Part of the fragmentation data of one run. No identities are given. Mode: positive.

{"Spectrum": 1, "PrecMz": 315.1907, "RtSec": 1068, "x": [67.0531, 81.0696, 91.0538, 109.0999, 110.1045, 185.0966, 189.0916, 207.1089, 217.1367, 245.1098, 315.1908], "I": [18, 13, 5, 100, 7, 4, 8, 13, 4, 5, 4]}

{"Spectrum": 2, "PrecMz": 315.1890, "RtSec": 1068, "x": [67.0539, 69.0686, 81.0686, 109.1004, 110.1052, 161.1242, 207.0984, 231.1016, 236.1209], "I": [22, 5, 7, 100, 4, 4, 11, 8, 4]}

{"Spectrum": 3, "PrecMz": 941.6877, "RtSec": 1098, "x": [177.1771, 189.1663, 235.1674, 236.1674, 289.2488, 407.3339, 409.3797, 425.3385, 426.3686, 427.3459, 435.3290, 436.3404, 453.3345, 454.3315, 471.3430, 472.3511, 472.4210, 545.8313], "I": [8, 8, 42, 7, 5, 12, 6, 16, 5, 7, 21, 11, 66, 25, 100, 26, 7, 7]}

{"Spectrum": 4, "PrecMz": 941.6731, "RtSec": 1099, "x": [177.1594, 207.1700, 221.2031, 223.1648, 235.1694, 236.1727, 249.1842, 263.1613, 389.4102, 407.3267, 409.3345, 425.3332, 435.3189, 436.3305, 453.3370, 454.3328, 454.4283, 455.3384, 455.3853, 471.3464, 472.3562, 941.6718], "I": [10, 5, 5, 8, 39, 7, 7, 8, 6, 16, 5, 10, 19, 11, 68, 19, 5, 6, 6, 100, 32, 5]}

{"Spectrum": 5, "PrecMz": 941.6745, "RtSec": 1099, "x": [177.1608, 189.1695, 191.1736, 203.1859, 222.2192, 223.1641, 235.1664, 236.1673, 249.2222, 263.1584, 407.3258, 409.3459, 425.3393, 426.3434, 435.3279, 453.3333, 454.3374, 455.3371, 471.3466, 472.3562, 473.3463, 820.7937], "I": [10, 5, 5, 5, 6, 8, 53, 6, 6, 5, 15, 5, 19, 6, 21, 100, 24, 5, 86, 30, 11, 6]}

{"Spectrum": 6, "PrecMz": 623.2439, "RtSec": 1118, "x": [257.2339, 267.2418, 491.3159, 545.2177, 563.2136, 564.2326, 603.4098, 605.2358, 606.2445, 623.2479], "I": [9, 6, 6, 9, 7, 6, 5, 27, 23, 100]}

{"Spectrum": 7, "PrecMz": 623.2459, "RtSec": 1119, "x": [163.0456, 303.2288, 315.2306, 473.1608, 545.2112, 595.2408, 605.2335, 605.3892, 606.2577, 623.2467], "I": [6, 6, 6, 5, 7, 5, 34, 8, 13, 100]}

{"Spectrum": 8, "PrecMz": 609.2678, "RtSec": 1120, "x": [159.1256, 183.1078, 241.2024, 497.8103, 591.4575, 591.6102, 609.2628], "I": [5, 5, 7, 5, 7, 6, 100]}

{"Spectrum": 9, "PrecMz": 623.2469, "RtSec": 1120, "x": [159.1251, 163.0626, 175.0693, 545.2255, 573.2131, 595.9655, 605.2395, 606.2337, 623.2455], "I": [6, 6, 4, 5, 6, 4, 40, 18, 100]}

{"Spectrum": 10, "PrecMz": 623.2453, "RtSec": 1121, "x": [161.1135, 284.2187, 545.2147, 605.2336, 606.2247, 607.2283, 621.4453, 623.2495], "I": [5, 4, 11, 37, 17, 5, 4, 100]}

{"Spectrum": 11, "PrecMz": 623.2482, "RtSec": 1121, "x": [545.2336, 546.2701, 573.1888, 605.2311, 605.3265, 606.2468, 606.3426, 607.2546, 623.2480], "I": [7, 5, 6, 47, 19, 16, 8, 5, 100]}

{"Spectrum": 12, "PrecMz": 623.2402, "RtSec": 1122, "x": [545.1818, 546.2358, 573.2144, 605.2333, 606.2491, 623.2467], "I": [12, 4, 4, 32, 16, 100]}

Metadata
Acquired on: micrOTOF-Q II
Sample: run type: pooled QC
Title: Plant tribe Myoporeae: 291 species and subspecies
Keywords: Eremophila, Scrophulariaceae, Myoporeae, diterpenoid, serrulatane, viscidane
